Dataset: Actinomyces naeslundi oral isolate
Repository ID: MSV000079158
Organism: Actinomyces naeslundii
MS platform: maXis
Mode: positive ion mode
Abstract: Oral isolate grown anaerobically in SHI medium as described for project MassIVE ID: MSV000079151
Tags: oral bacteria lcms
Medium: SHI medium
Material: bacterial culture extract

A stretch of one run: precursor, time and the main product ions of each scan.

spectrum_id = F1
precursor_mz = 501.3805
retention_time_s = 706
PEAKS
236.8746 <6718>
283.9797 <7465>
286.2244 <5971>
308.9441 <5224>
331.8133 <4776>
335.0074 <7763>
348.0263 <10000>
363.2783 <6420>
372.2700 <7016>
378.3578 <6269>
389.7970 <5971>
389.8716 <7465>
397.1990 <5522>
411.3074 <6118>
440.3504 <7016>
445.3257 <7465>
458.9132 <5820>
463.2935 <5971>
475.1961 <7314>
482.1628 <9257>
483.2690 <8808>
499.1963 <4927>

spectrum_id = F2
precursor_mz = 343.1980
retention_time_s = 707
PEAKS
108.9047 <1243>
139.0075 <979>
150.0350 <1017>
157.1028 <1111>
171.0387 <1055>
171.1350 <1093>
177.1621 <1036>
183.0323 <1130>
184.0760 <942>
197.0494 <998>
205.0576 <998>
211.0570 <979>
215.1067 <923>
227.0544 <923>
250.0774 <1187>
278.9547 <1036>
289.1239 <1074>
301.0822 <1337>
323.2163 <1017>
331.2089 <1431>
341.2695 <1149>
343.1954 <10000>

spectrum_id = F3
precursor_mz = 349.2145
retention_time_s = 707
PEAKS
115.1112 <869>
117.0819 <854>
119.0867 <648>
123.0810 <810>
184.0778 <781>
194.8680 <810>
214.0892 <839>
243.9003 <869>
260.9341 <648>
264.2620 <781>
274.9242 <751>
304.2641 <781>
306.2495 <663>
309.2174 <5039>
310.2235 <1237>
312.0124 <721>
318.2408 <736>
328.2334 <707>
339.8035 <721>
347.1766 <957>
347.2804 <898>
349.2125 <10000>

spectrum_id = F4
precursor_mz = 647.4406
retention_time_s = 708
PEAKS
172.0135 <750>
229.1645 <764>
274.8549 <764>
308.2973 <875>
333.2721 <1000>
343.1944 <10000>
343.6886 <1069>
344.1948 <3916>
361.2051 <1431>
362.2151 <1333>
376.2818 <931>
424.2628 <792>
464.2835 <1069>
507.4381 <931>
584.1238 <958>
585.2258 <806>
589.1416 <806>
631.4531 <1278>
643.9972 <1736>
645.0129 <1375>
645.1375 <764>
645.4661 <764>

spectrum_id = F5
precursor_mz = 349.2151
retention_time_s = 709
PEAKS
121.0624 <5000>
136.0969 <5356>
175.1467 <7234>
184.0722 <6787>
197.9667 <5090>
224.9929 <4019>
250.1151 <3750>
263.2602 <3662>
264.1554 <4644>
264.2668 <5537>
289.2490 <5266>
307.1870 <4106>
309.2221 <10000>
310.2160 <6074>
321.1515 <3662>
323.1375 <5090>
327.1315 <4287>
327.2319 <3662>
333.2793 <5090>
339.9942 <5803>
347.1881 <5266>
347.2544 <5181>

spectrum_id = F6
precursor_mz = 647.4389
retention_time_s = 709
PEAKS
95.0863 <1252>
135.0056 <1566>
165.9265 <1615>
197.1360 <1349>
217.1635 <1301>
261.1237 <1494>
299.2584 <1252>
325.9016 <1711>
343.1951 <10000>
344.1968 <2457>
346.2501 <1277>
348.8211 <1398>
361.2062 <2554>
362.2110 <1301>
366.1210 <1252>
374.3077 <1326>
507.4347 <4409>
509.3990 <1470>
630.4241 <1519>
644.0143 <4675>
645.0148 <4893>
645.6996 <1277>

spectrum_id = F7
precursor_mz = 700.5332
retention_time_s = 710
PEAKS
146.9839 <1235>
184.0725 <10000>
193.1824 <1059>
210.1442 <922>
248.0389 <1020>
266.2555 <961>
278.2138 <823>
325.2740 <2333>
326.2705 <1471>
339.0403 <980>
387.2312 <922>
441.2066 <1078>
448.3164 <1039>
519.3920 <863>
560.4990 <902>
643.1368 <902>
644.0077 <1510>
646.2850 <1020>
649.0757 <961>
661.9822 <1294>
689.5189 <863>
700.5332 <1078>

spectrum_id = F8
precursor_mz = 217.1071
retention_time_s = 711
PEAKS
91.0507 <749>
98.9755 <941>
132.0894 <801>
147.0371 <1063>
151.0508 <767>
157.0778 <941>
157.0953 <453>
170.0873 <819>
194.8596 <854>
217.1035 <10000>

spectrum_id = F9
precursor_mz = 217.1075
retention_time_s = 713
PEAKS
135.1027 <536>
139.1108 <514>
141.9632 <657>
163.0449 <295>
171.0855 <536>
174.0686 <514>
174.9967 <449>
181.9999 <405>
207.1260 <624>
217.1053 <10000>

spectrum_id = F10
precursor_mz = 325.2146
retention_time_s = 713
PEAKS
109.1021 <4417>
131.0849 <4334>
157.1231 <3333>
165.1252 <4167>
171.1194 <4001>
181.1551 <3584>
197.0941 <4334>
203.0618 <4001>
208.1728 <4667>
209.0754 <4001>
248.2490 <3834>
282.2517 <4417>
283.1753 <3584>
285.2823 <10000>
286.3018 <4167>
287.3196 <5000>
302.0325 <4750>
306.2529 <4334>
316.2805 <4667>
319.1859 <4417>
323.1626 <3166>
323.2484 <3751>

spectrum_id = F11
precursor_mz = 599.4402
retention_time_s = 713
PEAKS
204.0670 <582>
257.1065 <446>
258.1031 <509>
266.1809 <473>
275.1057 <536>
292.1945 <582>
303.2131 <500>
315.1878 <545>
316.1248 <427>
319.1935 <3164>
319.2498 <491>
319.6731 <427>
320.1960 <745>
324.1866 <491>
326.9084 <436>
337.2056 <10000>
337.2547 <454>
338.2139 <1046>
355.2169 <1382>
459.3054 <436>
493.9188 <609>
599.4334 <1046>

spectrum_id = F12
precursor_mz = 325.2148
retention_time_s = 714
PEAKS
146.1239 <654>
163.1491 <641>
238.9004 <443>
245.2230 <595>
254.1156 <572>
263.2473 <548>
264.2428 <502>
268.2793 <641>
279.9194 <618>
281.0393 <408>
282.2517 <479>
285.2790 <1400>
286.3094 <1365>
307.2009 <607>
313.1664 <455>
316.1636 <618>
319.2000 <490>
322.7548 <502>
323.7030 <362>
325.2101 <10000>

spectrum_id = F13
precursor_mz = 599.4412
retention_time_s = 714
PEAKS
151.1486 <901>
257.0203 <999>
295.0043 <1063>
309.1399 <805>
319.1360 <837>
319.1967 <6987>
320.1915 <1964>
320.2818 <982>
331.7406 <918>
337.2040 <10000>
337.8216 <1176>
338.2118 <3816>
339.2100 <886>
355.2147 <2335>
360.2197 <886>
383.1574 <1063>
413.1700 <870>
415.7346 <966>
528.1690 <822>
560.3452 <853>
597.1874 <886>
599.4432 <1755>

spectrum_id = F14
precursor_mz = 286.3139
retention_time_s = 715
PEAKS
121.0996 <751>
123.1185 <593>
124.0831 <423>
137.1297 <487>
149.0968 <582>
174.9940 <518>
185.0978 <381>
185.1303 <413>
186.9817 <487>
187.1069 <624>
189.1240 <402>
196.9404 <518>
203.1015 <582>
205.1629 <466>
214.1735 <603>
215.1971 <614>
219.1976 <381>
231.0936 <444>
268.3020 <593>
270.1208 <455>
284.3318 <434>
286.3111 <10000>

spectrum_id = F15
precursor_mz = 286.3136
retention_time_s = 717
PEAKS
135.0819 <489>
141.0682 <717>
148.9764 <410>
164.1497 <648>
169.0999 <421>
173.1507 <580>
201.1436 <831>
217.1928 <728>
220.9336 <478>
241.2779 <546>
243.1332 <523>
265.9666 <671>
284.2904 <500>
284.3234 <432>
286.3102 <10000>

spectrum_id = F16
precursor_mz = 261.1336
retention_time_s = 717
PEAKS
119.9569 <1008>
207.2148 <810>
211.1350 <909>
215.1796 <526>
219.0946 <668>
221.9346 <639>
222.1600 <554>
236.9511 <696>
245.2323 <867>
261.1319 <10000>

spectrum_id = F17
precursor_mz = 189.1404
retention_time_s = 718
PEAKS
112.9544 <1243>
116.9506 <1215>
117.0711 <1243>
119.0584 <1381>
134.1001 <3757>
135.1004 <1381>
137.0062 <1520>
144.9858 <1160>
146.9599 <829>
149.1223 <1630>
150.1227 <1299>
156.0668 <1133>
173.1036 <1077>
181.9489 <1105>
184.1892 <718>
187.1205 <1464>
189.1409 <10000>

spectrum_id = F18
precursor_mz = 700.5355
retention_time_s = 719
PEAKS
124.9964 <1378>
135.0008 <1449>
146.0926 <1520>
177.1648 <1259>
184.0735 <10000>
207.9948 <1639>
233.2224 <1497>
259.1241 <1259>
298.9622 <1283>
301.1236 <1283>
309.9944 <1733>
312.1214 <1235>
325.2719 <3301>
326.2783 <1544>
366.2384 <1426>
369.2127 <4038>
370.2099 <2944>
375.2296 <1592>
376.2625 <2351>
377.2569 <1687>
632.1468 <1283>
657.3619 <1472>

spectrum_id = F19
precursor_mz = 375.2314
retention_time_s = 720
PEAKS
134.9986 <598>
136.9270 <701>
176.1147 <817>
177.1171 <438>
199.8754 <934>
239.1004 <657>
247.0683 <978>
268.1326 <569>
293.0761 <745>
313.1171 <789>
319.1817 <671>
323.8784 <905>
331.2116 <920>
332.2845 <715>
355.2286 <598>
356.7189 <715>
357.7612 <730>
359.2195 <657>
370.2222 <920>
373.2073 <598>
373.2804 <511>
375.2272 <10000>

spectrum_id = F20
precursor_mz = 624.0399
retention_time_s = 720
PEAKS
393.9696 <522>
475.9920 <441>
477.9890 <599>
540.0062 <1309>
558.0152 <826>
622.0289 <10000>
624.0307 <461>

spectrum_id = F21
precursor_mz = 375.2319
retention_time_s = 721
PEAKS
125.0360 <3832>
165.9650 <3668>
174.9019 <4916>
188.9188 <5167>
202.9569 <4666>
203.0004 <3999>
204.8837 <5000>
213.0131 <3749>
238.9619 <3749>
262.0861 <4167>
262.8406 <5831>
296.2087 <3584>
310.1169 <3584>
321.0124 <3999>
332.1249 <4083>
332.2265 <5084>
337.2037 <10000>
353.1680 <3749>
355.0786 <3832>
367.0927 <3668>
369.2081 <3584>
373.2112 <3417>

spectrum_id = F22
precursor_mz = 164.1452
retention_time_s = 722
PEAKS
100.9314 <1135>
104.0563 <780>
115.0557 <780>
119.0734 <922>
120.0812 <603>
121.0821 <1294>
124.0167 <1082>
127.9751 <620>
134.0946 <2446>
135.1033 <4343>
136.1082 <975>
137.0412 <425>
143.9309 <833>
146.0950 <620>
147.0902 <692>
148.1081 <958>
149.1211 <2749>
150.1203 <958>
161.0916 <1064>
164.1443 <10000>

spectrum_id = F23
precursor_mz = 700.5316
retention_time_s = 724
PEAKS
153.1223 <1166>
158.9617 <1144>
184.0730 <10000>
186.1201 <1555>
212.0702 <1166>
235.9321 <1037>
297.1824 <1058>
306.9012 <1210>
325.2681 <3499>
376.2607 <2419>
417.1887 <1037>
450.2952 <1188>
495.1138 <1037>
499.3119 <1361>
524.2432 <1361>
559.5060 <2311>
561.5238 <1188>
643.9993 <1080>
656.3628 <1058>
672.1136 <1058>
672.4232 <1642>
700.5274 <1426>

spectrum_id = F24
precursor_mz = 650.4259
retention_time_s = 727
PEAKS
200.9433 <1091>
226.9495 <1021>
241.1729 <1600>
242.9223 <1484>
244.9707 <1392>
262.9149 <1600>
350.2463 <1392>
353.8460 <1299>
382.0170 <1299>
390.8428 <1044>
414.9073 <1021>
423.8654 <1345>
459.2031 <1368>
495.3352 <1114>
512.1519 <1021>
579.2759 <1764>
605.2392 <1021>
624.6884 <1787>
626.2313 <1137>
647.5560 <1531>
648.4437 <1091>
650.4241 <10000>

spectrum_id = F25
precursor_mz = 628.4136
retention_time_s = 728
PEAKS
220.9336 <759>
236.9327 <612>
255.9335 <1383>
311.2430 <624>
313.2263 <612>
325.1834 <624>
349.0851 <575>
397.0798 <698>
401.9088 <661>
427.3304 <649>
463.9661 <649>
477.7459 <600>
515.9871 <624>
543.0269 <673>
554.2920 <637>
575.4453 <771>
580.2485 <575>
586.9794 <587>
619.8131 <685>
622.1638 <685>
626.3456 <600>
628.4058 <10000>

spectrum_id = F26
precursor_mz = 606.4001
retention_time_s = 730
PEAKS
254.2584 <514>
261.1398 <682>
269.2222 <637>
277.0997 <704>
317.2014 <547>
324.1973 <704>
347.1024 <570>
353.1349 <547>
357.3209 <570>
368.3444 <525>
376.3242 <603>
475.3521 <592>
477.6633 <682>
531.1783 <648>
533.7775 <592>
535.1993 <603>
578.8831 <570>
595.4088 <749>
596.3950 <492>
603.4146 <603>
604.4461 <492>
606.3934 <10000>

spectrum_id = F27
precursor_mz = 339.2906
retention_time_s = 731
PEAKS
133.9832 <995>
165.1606 <746>
175.1521 <520>
184.9517 <814>
197.8604 <1471>
204.9322 <1131>
211.1467 <928>
241.9647 <883>
265.7753 <611>
273.8495 <837>
301.1443 <1267>
303.3102 <611>
325.1800 <1222>
332.2302 <995>
337.1107 <995>
339.2874 <10000>

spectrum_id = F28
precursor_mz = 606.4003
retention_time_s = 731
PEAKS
248.8295 <1163>
262.1184 <894>
264.2687 <894>
287.2286 <1288>
311.8648 <751>
318.2798 <823>
332.9634 <859>
336.9261 <841>
369.3574 <876>
379.3533 <787>
410.7586 <1074>
467.7893 <948>
471.8182 <984>
474.8143 <1038>
528.2972 <1002>
540.9005 <894>
546.8645 <984>
562.8497 <948>
566.1312 <894>
578.8880 <912>
581.0352 <894>
606.3965 <10000>

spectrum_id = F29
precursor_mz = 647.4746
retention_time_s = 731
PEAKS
135.1166 <1075>
140.1125 <1014>
207.0430 <1075>
214.0921 <1014>
216.9231 <1177>
255.1446 <1379>
257.9497 <1096>
267.1039 <1156>
299.2307 <1014>
340.9050 <1075>
359.2309 <1156>
360.3222 <1096>
363.2403 <1156>
373.9037 <1116>
419.2480 <1075>
492.8270 <1035>
508.4474 <1035>
606.2825 <1156>
615.3918 <1035>
644.0104 <2069>
645.0092 <1460>
647.4671 <10000>

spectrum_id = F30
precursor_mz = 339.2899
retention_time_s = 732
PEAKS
135.0009 <6668>
212.0382 <10000>
258.9831 <4861>
275.1221 <9029>
293.1307 <4029>
301.1443 <5416>
308.8985 <5559>
321.3120 <6391>
336.6813 <5416>
337.1047 <7782>
337.1562 <5836>
337.2203 <9445>
337.2988 <5836>

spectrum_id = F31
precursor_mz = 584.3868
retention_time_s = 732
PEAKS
167.9837 <751>
176.1358 <834>
200.9545 <668>
226.1826 <820>
243.9344 <723>
270.9655 <598>
275.1782 <682>
279.1774 <807>
311.1903 <737>
333.1957 <584>
341.2136 <946>
371.3067 <668>
390.3156 <765>
475.9945 <668>
477.9895 <848>
522.5947 <779>
558.0087 <709>
581.8604 <723>
582.3934 <862>
582.5471 <612>
582.8641 <820>
584.3789 <10000>

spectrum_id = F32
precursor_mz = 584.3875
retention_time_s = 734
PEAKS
188.0991 <1152>
230.1899 <768>
244.9742 <896>
269.8691 <987>
282.1614 <914>
286.2445 <1005>
289.0156 <768>
300.1642 <841>
316.1354 <1078>
362.9179 <1060>
393.9689 <804>
413.8418 <804>
437.1987 <786>
441.3322 <768>
448.9278 <786>
486.8849 <1225>
516.9188 <969>
536.5445 <1152>
539.9797 <987>
554.0457 <969>
582.3598 <859>
584.3793 <10000>

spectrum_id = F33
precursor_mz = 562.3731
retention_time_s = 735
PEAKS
174.0817 <686>
206.1305 <1066>
207.1289 <847>
244.1490 <1212>
271.9591 <730>
288.9243 <832>
339.2681 <745>
381.3133 <745>
411.7878 <817>
413.8985 <671>
416.2258 <905>
419.7372 <671>
467.8194 <876>
479.9060 <803>
546.3853 <701>
551.3643 <788>
559.3377 <715>
559.4052 <1650>
560.1475 <715>
560.3501 <701>
560.4362 <1299>
562.3652 <10000>

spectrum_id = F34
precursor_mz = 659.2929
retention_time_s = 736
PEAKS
135.0126 <581>
226.9436 <623>
261.9639 <519>
269.8758 <446>
270.9839 <633>
290.1740 <633>
321.1231 <457>
324.8930 <488>
326.2252 <529>
328.9123 <540>
329.2336 <467>
432.8032 <457>
557.1609 <1266>
586.8013 <560>
614.9181 <560>
616.1756 <1711>
617.1832 <1566>
618.1925 <477>
639.4534 <467>
648.3464 <550>
656.1774 <778>
659.2831 <10000>

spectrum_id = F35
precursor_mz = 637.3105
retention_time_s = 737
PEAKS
135.0010 <746>
147.1185 <2281>
151.0142 <789>
155.1136 <845>
221.0343 <803>
226.9526 <760>
239.0450 <1028>
250.2065 <789>
260.9920 <873>
337.0206 <6465>
338.0249 <1212>
351.1665 <746>
393.0856 <3083>
394.0856 <1000>
395.1076 <746>
469.1170 <1747>
504.9175 <859>
525.1730 <3154>
581.2419 <4480>
582.2358 <1493>
623.4203 <831>
637.3035 <10000>

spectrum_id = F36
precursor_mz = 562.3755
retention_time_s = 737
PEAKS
181.0936 <3298>
189.0421 <2033>
207.1290 <3627>
272.1659 <2418>
288.9210 <2637>
289.0225 <3188>
304.9588 <2637>
310.0155 <2747>
327.9240 <2747>
357.1556 <3407>
359.0160 <2747>
373.1653 <2801>
414.7781 <2858>
478.1856 <2087>
495.3619 <2473>
552.3701 <2199>
552.7912 <2582>
559.2625 <2582>
559.4122 <10000>
559.5564 <2637>
560.4184 <9013>
560.5273 <3188>

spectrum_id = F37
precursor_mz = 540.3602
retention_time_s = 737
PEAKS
135.0033 <1109>
158.9442 <1005>
200.9518 <901>
201.9517 <849>
227.2135 <1127>
249.9579 <1005>
270.9754 <1022>
291.2292 <919>
299.3030 <970>
306.2844 <1508>
318.1521 <936>
397.3656 <1057>
428.8665 <1092>
497.2595 <988>
505.3916 <1109>
536.5909 <1040>
537.5225 <919>
537.5827 <1456>
538.0856 <884>
538.3542 <884>
538.5889 <2876>
540.3546 <10000>

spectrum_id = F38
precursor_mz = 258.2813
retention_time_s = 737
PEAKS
98.9617 <3750>
105.0657 <4106>
145.0985 <3572>
146.9937 <5356>
173.9715 <3750>
202.1922 <3035>
213.0364 <3394>
233.8915 <5625>
258.2780 <10000>

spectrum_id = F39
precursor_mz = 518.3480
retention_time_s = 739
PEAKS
95.0863 <777>
135.0056 <874>
144.0384 <749>
169.0792 <693>
173.0827 <832>
253.1901 <818>
254.1379 <901>
264.1911 <818>
285.1547 <846>
301.2894 <777>
314.9935 <721>
387.0008 <679>
445.1325 <971>
448.9543 <790>
462.3387 <749>
478.3552 <679>
490.7703 <957>
492.2219 <666>
501.1145 <693>
515.3948 <4021>
516.3933 <1193>
518.3434 <10000>

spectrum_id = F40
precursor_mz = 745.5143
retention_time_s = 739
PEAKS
129.0558 <1292>
184.0747 <4788>
242.9409 <1113>
265.2467 <913>
270.9852 <1604>
298.0269 <1025>
330.2562 <1292>
403.2666 <1426>
408.9656 <1180>
413.2591 <1091>
428.8788 <913>
429.9139 <980>
432.9149 <1002>
447.2933 <1136>
567.4294 <913>
595.3069 <1225>
652.8692 <1270>
700.5426 <1270>
715.0019 <1025>
716.2637 <1047>
719.5004 <1047>
745.5122 <10000>

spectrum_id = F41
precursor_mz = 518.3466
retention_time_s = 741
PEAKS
101.0594 <1104>
107.9638 <917>
135.0047 <1166>
144.0193 <1027>
204.0244 <793>
229.1615 <933>
243.9439 <684>
263.1570 <715>
314.9936 <762>
338.2023 <886>
372.7578 <840>
402.8112 <746>
458.7555 <855>
473.2979 <746>
475.3220 <809>
478.4206 <1027>
492.3854 <793>
494.3304 <684>
515.3875 <793>
516.3929 <2488>
516.4712 <964>
518.3414 <10000>

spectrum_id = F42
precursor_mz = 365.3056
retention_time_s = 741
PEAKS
109.1062 <1195>
129.9005 <1179>
161.1391 <1111>
165.8164 <741>
184.0690 <959>
184.8976 <977>
191.0943 <1010>
252.8705 <875>
259.0504 <977>
275.8919 <690>
317.0810 <775>
321.1302 <438>
322.9624 <757>
327.2361 <1346>
341.2469 <623>
344.1574 <555>
348.1638 <741>
351.1520 <724>
359.2423 <724>
363.2632 <825>
363.2935 <657>
365.3044 <10000>

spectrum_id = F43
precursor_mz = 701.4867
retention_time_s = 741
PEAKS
174.9546 <836>
184.0732 <8979>
218.2030 <912>
226.9496 <851>
238.9497 <881>
325.2339 <897>
325.2711 <1246>
363.9311 <897>
365.2763 <881>
376.2604 <1398>
388.2857 <806>
420.9001 <927>
493.8968 <866>
560.5074 <973>
561.5239 <790>
563.5103 <1185>
632.4472 <806>
643.9907 <1064>
644.0260 <1094>
659.2712 <1322>
664.1352 <942>
701.4767 <10000>

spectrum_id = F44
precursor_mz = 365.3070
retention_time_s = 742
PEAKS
107.9659 <177>
109.1062 <209>
124.9960 <205>
151.1462 <154>
158.9542 <170>
184.0704 <185>
185.8840 <158>
199.1508 <233>
201.1662 <229>
243.2108 <201>
251.1202 <221>
276.2788 <205>
286.2985 <193>
287.2320 <189>
305.2473 <173>
307.1871 <173>
315.2197 <221>
324.1759 <217>
325.2482 <185>
356.2910 <201>
363.2514 <209>
365.3036 <10000>

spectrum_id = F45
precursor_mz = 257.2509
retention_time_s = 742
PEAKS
101.0574 <978>
103.0842 <1038>
109.1024 <1298>
121.0975 <1098>
123.1207 <1158>
131.1081 <1458>
136.1063 <1556>
137.1391 <1177>
138.1314 <1078>
146.9358 <898>
149.1344 <878>
150.9970 <1218>
159.1405 <1238>
167.0565 <918>
171.1402 <1098>
173.1534 <1098>
187.1696 <2196>
215.1972 <1976>
221.2267 <1078>
234.1077 <1317>
237.2116 <898>
257.2476 <10000>

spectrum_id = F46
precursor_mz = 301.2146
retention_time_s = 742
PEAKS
133.9855 <704>
159.1349 <704>
164.0834 <873>
173.1587 <965>
189.0448 <1087>
215.9306 <888>
231.1724 <797>
239.2297 <1715>
240.2383 <475>
241.1204 <597>
241.2489 <903>
248.1739 <858>
256.1884 <628>
257.2436 <1439>
258.2531 <2573>
259.2523 <1593>
276.2656 <582>
285.2320 <567>
298.9347 <689>
299.1891 <720>
301.2113 <10000>

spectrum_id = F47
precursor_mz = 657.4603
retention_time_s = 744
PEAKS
134.9964 <749>
217.1167 <749>
247.2499 <1110>
314.2064 <735>
320.2630 <1637>
347.2138 <749>
353.1613 <804>
404.1104 <749>
449.8942 <735>
454.1083 <887>
498.1830 <1068>
499.7389 <763>
520.5134 <1248>
543.0040 <874>
557.1622 <1511>
590.1083 <790>
615.4067 <818>
616.1826 <2468>
617.1857 <1567>
623.5002 <735>
640.5660 <818>
657.4541 <10000>

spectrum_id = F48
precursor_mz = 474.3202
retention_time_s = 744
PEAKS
120.0856 <870>
145.0793 <898>
151.1463 <913>
153.1272 <971>
175.1495 <710>
184.9626 <681>
186.9165 <724>
200.9546 <1044>
227.9581 <812>
270.9815 <1116>
276.1598 <638>
301.2135 <812>
313.9807 <696>
323.2235 <928>
346.2466 <1174>
358.2396 <768>
400.1913 <768>
406.2256 <638>
414.2024 <696>
426.3151 <884>
450.1812 <855>
474.3168 <10000>

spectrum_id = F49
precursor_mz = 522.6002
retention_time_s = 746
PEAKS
184.8949 <1428>
185.0790 <1335>
194.1132 <820>
207.0631 <1054>
270.3206 <539>
271.3130 <984>
339.2462 <1007>
371.2570 <1499>
384.8073 <984>
387.2472 <1054>
389.9306 <703>
390.8861 <1054>
410.2224 <1335>
423.7917 <913>
481.3372 <1265>
485.3187 <750>
487.2585 <1428>
505.4990 <1241>
508.4341 <1359>
519.2292 <937>
522.5941 <10000>

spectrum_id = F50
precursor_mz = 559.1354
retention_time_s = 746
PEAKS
200.9550 <905>
271.1031 <1108>
271.1359 <905>
271.9854 <860>
292.9604 <928>
301.2100 <1041>
331.2697 <905>
338.8431 <905>
355.9155 <1086>
367.6841 <837>
387.9171 <928>
468.7841 <995>
473.5620 <1222>
474.3158 <1108>
493.3220 <928>
515.2145 <1063>
520.0866 <883>
520.4225 <1063>
541.3265 <1312>
553.2076 <973>
557.3533 <950>
559.1323 <10000>

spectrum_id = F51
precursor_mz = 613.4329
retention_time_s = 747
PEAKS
135.0020 <1033>
200.9574 <1088>
221.1497 <886>
285.2152 <922>
327.2360 <904>
338.9823 <1052>
343.2239 <1107>
414.8952 <1292>
473.1549 <1476>
490.8228 <959>
498.1580 <959>
499.1606 <849>
514.2212 <1125>
522.6859 <1218>
524.7810 <886>
528.2562 <1384>
532.9550 <904>
557.1520 <2010>
557.1815 <1476>
558.1636 <2140>
611.4486 <1125>
613.4278 <10000>

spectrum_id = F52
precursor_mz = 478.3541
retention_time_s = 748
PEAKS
154.0471 <823>
190.9210 <1345>
223.0924 <723>
226.9525 <623>
270.3107 <683>
285.0875 <1547>
339.3011 <683>
347.7813 <864>
386.7459 <1124>
387.2079 <964>
399.1806 <803>
403.1307 <1144>
411.2911 <723>
437.2528 <502>
463.3448 <482>
475.3348 <803>
475.3913 <482>
476.3322 <1165>
478.3486 <10000>

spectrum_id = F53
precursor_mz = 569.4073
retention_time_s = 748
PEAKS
135.0035 <1357>
184.8816 <1091>
210.9645 <1132>
226.1766 <1173>
242.8912 <926>
284.2916 <905>
286.3018 <844>
313.1172 <926>
382.2232 <1111>
423.8121 <988>
425.3868 <1111>
426.4149 <1543>
448.3082 <864>
483.1333 <864>
486.8411 <885>
493.3926 <1152>
540.8773 <1296>
566.2637 <988>
567.3725 <988>
567.6201 <885>
567.8514 <1235>
569.4017 <10000>

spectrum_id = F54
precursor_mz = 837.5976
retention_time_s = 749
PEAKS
184.0796 <984>
215.1769 <675>
218.9122 <773>
226.9527 <787>
244.1181 <675>
257.0557 <717>
312.0232 <914>
352.1785 <745>
367.9095 <731>
404.9111 <703>
438.9861 <844>
452.3545 <928>
473.8524 <999>
522.5361 <816>
639.1618 <731>
668.5175 <675>
685.8562 <872>
699.4584 <689>
722.8197 <816>
771.4875 <759>
772.5289 <745>
837.5895 <10000>

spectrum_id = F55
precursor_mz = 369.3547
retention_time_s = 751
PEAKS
109.0993 <2195>
111.1176 <1353>
121.0998 <1241>
135.1157 <1996>
147.1155 <1508>
148.1246 <1420>
149.1349 <1331>
161.1325 <2373>
175.1487 <2173>
179.1839 <1287>
180.1896 <1219>
201.1637 <1375>
215.1783 <2306>
219.2067 <2350>
229.1707 <1420>
229.1967 <2417>
295.1003 <1309>
327.2219 <2661>
327.2903 <1951>
329.2373 <1241>
340.2341 <1331>
369.3517 <10000>

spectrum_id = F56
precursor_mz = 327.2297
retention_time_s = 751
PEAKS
100.9995 <1202>
122.1060 <1406>
138.9795 <1021>
151.1488 <1293>
157.1204 <862>
224.2087 <930>
248.2524 <1088>
257.1514 <862>
266.2526 <975>
271.2410 <1837>
273.1421 <884>
281.1697 <771>
283.2660 <1224>
284.2921 <1428>
285.2831 <1406>
286.3088 <907>
287.3098 <839>
297.1449 <1293>
325.2879 <1293>
327.2259 <10000>

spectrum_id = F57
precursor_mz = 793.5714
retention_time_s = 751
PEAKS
152.1364 <912>
173.1300 <649>
176.0700 <870>
184.0711 <2417>
185.0806 <622>
200.8560 <690>
201.1325 <690>
228.1355 <787>
261.1626 <663>
279.0680 <677>
341.2066 <787>
405.2957 <663>
463.2467 <690>
466.9722 <690>
488.8679 <635>
562.3828 <870>
605.3718 <635>
610.4258 <801>
657.1430 <773>
727.5813 <649>
776.4336 <663>
793.5602 <10000>

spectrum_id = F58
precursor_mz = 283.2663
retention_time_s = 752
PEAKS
95.0840 <2847>
107.0888 <5337>
109.1008 <3301>
111.1173 <1747>
121.1025 <3206>
123.1181 <4092>
125.0958 <2177>
135.1144 <4138>
139.1124 <4163>
167.1449 <4067>
171.1377 <3875>
177.1659 <3015>
181.1595 <2345>
185.1928 <1698>
191.1783 <2465>
195.1710 <5859>
223.2045 <3157>
227.2025 <2106>
242.2497 <1770>
247.2415 <10000>
265.2530 <7607>
266.2593 <2488>

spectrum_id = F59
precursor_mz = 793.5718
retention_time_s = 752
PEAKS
145.1177 <1292>
184.0748 <2947>
185.0787 <867>
194.9320 <925>
201.1606 <1002>
275.1784 <1060>
275.9019 <1194>
282.2686 <925>
289.1037 <944>
292.8754 <1060>
342.2182 <944>
353.3073 <1156>
428.0839 <1021>
456.1209 <867>
492.3016 <886>
513.2877 <1041>
584.4993 <1060>
653.4646 <1021>
728.5613 <1137>
754.4811 <944>
791.5910 <906>
793.5616 <10000>

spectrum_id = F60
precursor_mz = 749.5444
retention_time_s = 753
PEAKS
129.0514 <739>
167.9710 <555>
175.1496 <593>
184.0760 <545>
255.1289 <418>
293.0458 <438>
306.3786 <428>
310.0717 <477>
330.2710 <574>
374.8744 <467>
379.3924 <457>
392.3081 <467>
417.2378 <496>
441.3201 <555>
444.1635 <555>
455.9935 <438>
568.5682 <710>
607.5626 <535>
612.5615 <457>
692.4653 <847>
747.3753 <467>
749.5353 <10000>
